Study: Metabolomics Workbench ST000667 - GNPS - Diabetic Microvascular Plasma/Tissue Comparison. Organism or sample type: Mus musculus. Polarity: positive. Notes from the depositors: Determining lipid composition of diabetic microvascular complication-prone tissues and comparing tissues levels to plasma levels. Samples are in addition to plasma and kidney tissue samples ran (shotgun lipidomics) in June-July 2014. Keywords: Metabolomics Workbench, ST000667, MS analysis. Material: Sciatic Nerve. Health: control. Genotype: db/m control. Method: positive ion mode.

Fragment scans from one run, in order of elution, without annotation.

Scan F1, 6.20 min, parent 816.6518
    184.074,14
    758.567,100

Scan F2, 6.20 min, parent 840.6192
    184.074,12
    655.554,2
    782.568,100
    840.621,15

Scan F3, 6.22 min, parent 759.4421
    86.098,3
    125.000,6
    184.074,100
    185.077,25
    496.340,1
    497.341,1
    757.133,5

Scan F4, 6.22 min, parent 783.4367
    86.098,2
    125.000,4
    184.074,100
    185.077,18
    781.056,4

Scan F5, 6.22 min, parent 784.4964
    125.000,3
    184.073,100
    185.076,29
    186.077,11
    782.055,4

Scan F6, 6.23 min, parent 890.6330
    184.072,10
    590.345,1
    613.549,6
    630.545,3
    705.581,24
    832.581,100
    873.559,2
    890.626,29

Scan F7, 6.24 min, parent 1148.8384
    184.072,11
    597.482,3
    721.468,10
    721.550,3
    758.569,95
    759.567,51
    760.552,3
    760.579,8
    765.513,4
    780.548,100
    781.553,43
    782.574,12
    783.575,4
    1148.838,54

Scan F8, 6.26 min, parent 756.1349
    184.073,100
    185.076,20
    550.497,16
    561.534,65
    572.466,42
    572.504,8
    599.499,29
    732.547,9
    733.582,9
    734.553,9
    735.562,12
    735.590,12
    753.584,19
    754.532,9

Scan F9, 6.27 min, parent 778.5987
    184.074,23
    339.292,1
    591.536,9
    592.540,9
    593.537,37
    603.542,2
    623.502,11
    637.516,10
    718.227,1
    720.550,100
    758.560,1
    776.115,1

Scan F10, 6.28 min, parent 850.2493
    184.074,3
    223.065,3
    281.052,8
    297.081,4
    341.017,11
    355.070,44
    359.029,3
    371.102,31
    429.092,14
    445.120,18
    503.106,5
    519.141,3
    815.211,11
    850.248,100

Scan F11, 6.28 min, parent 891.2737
    59.064,9
    184.073,2
    352.283,1
    603.554,1
    613.551,7
    614.550,4
    705.580,43
    705.633,3
    706.589,23
    706.637,1
    832.587,22
    833.583,6
    873.551,1
    891.280,100

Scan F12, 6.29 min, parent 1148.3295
    184.073,17
    623.495,11
    692.572,10
    720.566,8
    746.575,22
    758.576,100
    759.567,30
    760.568,21
    764.516,32
    765.529,17
    780.539,13
    782.562,9
    784.577,25
    1148.344,21

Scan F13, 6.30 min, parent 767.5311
    184.073,7
    185.076,1
    573.534,4
    623.503,1
    624.505,13
    625.509,17
    626.515,75
    732.547,2
    758.570,11
    759.575,6
    767.539,100

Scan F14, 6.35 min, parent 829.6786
    184.073,18
    629.540,2
    649.640,1
    726.407,1
    769.445,4
    769.551,2
    769.580,1
    771.566,2
    784.580,1
    786.462,1
    811.662,2
    811.690,1
    812.540,1
    829.676,100

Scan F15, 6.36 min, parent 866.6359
    184.073,12
    589.554,1
    681.572,4
    808.581,100
    866.632,20

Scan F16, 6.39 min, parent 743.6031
    184.073,37
    262.252,10
    314.275,4
    315.283,3
    528.515,4
    546.523,16
    600.506,19
    601.507,16
    602.513,86
    708.576,43
    718.567,3
    726.587,28
    740.544,3
    743.595,100

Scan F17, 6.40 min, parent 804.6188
    184.074,14
    746.568,100
    804.619,20

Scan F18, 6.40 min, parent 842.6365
    184.074,12
    657.571,1
    784.584,100
    842.636,17

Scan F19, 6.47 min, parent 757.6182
    146.981,4
    184.074,36
    552.503,7
    559.526,6
    573.488,5
    574.489,11
    574.554,4
    577.534,3
    602.536,3
    697.480,3
    698.477,25
    739.590,16
    755.124,3
    757.612,100

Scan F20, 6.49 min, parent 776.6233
    184.073,18
    591.534,28
    635.538,4
    718.573,100

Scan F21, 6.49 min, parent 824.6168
    122.018,1
    184.074,16
    526.328,1
    588.539,1
    625.519,13
    639.574,7
    766.571,100
    807.539,2

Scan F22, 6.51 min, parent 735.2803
    86.098,3
    125.000,6
    184.073,100
    185.076,8
    496.338,2
    732.207,2
    733.215,2

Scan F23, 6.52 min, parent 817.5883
    184.073,10
    606.553,1
    607.560,3
    631.564,7
    632.566,59
    675.529,3
    676.534,36
    698.482,1
    734.549,1
    734.571,2
    757.549,4
    757.577,1
    759.567,2
    817.576,100

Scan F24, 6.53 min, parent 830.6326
    184.072,17
    465.344,1
    650.637,1
    743.515,2
    772.579,100

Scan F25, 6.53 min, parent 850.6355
    184.073,35
    265.244,1
    371.093,3
    551.506,2
    566.211,6
    577.506,3
    651.528,4
    652.607,3
    665.542,11
    735.576,8
    792.587,100
    792.653,2
    847.901,4

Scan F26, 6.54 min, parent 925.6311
    184.073,19
    629.611,1
    681.584,3
    731.603,100
    791.653,4
    791.680,1
    793.665,2
    891.623,5
    925.632,15

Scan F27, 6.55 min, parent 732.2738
    86.098,2
    124.999,4
    184.073,100
    185.076,3
    713.590,2

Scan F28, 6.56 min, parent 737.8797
    125.000,3
    184.073,100
    185.076,44
    186.077,34
    187.079,5
    339.288,4
    340.291,4
    398.246,2
    399.248,2
    596.509,3
    735.205,4

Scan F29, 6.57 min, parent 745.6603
    184.073,100
    185.075,15
    264.268,10
    265.272,6
    535.524,4
    546.521,4
    547.523,22
    564.529,5
    565.534,21
    566.546,3
    603.524,3
    604.524,14
    727.587,64
    734.565,17

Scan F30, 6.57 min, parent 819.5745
    184.073,33
    185.076,5
    632.561,1
    633.575,1
    634.575,4
    760.579,11
    761.585,100
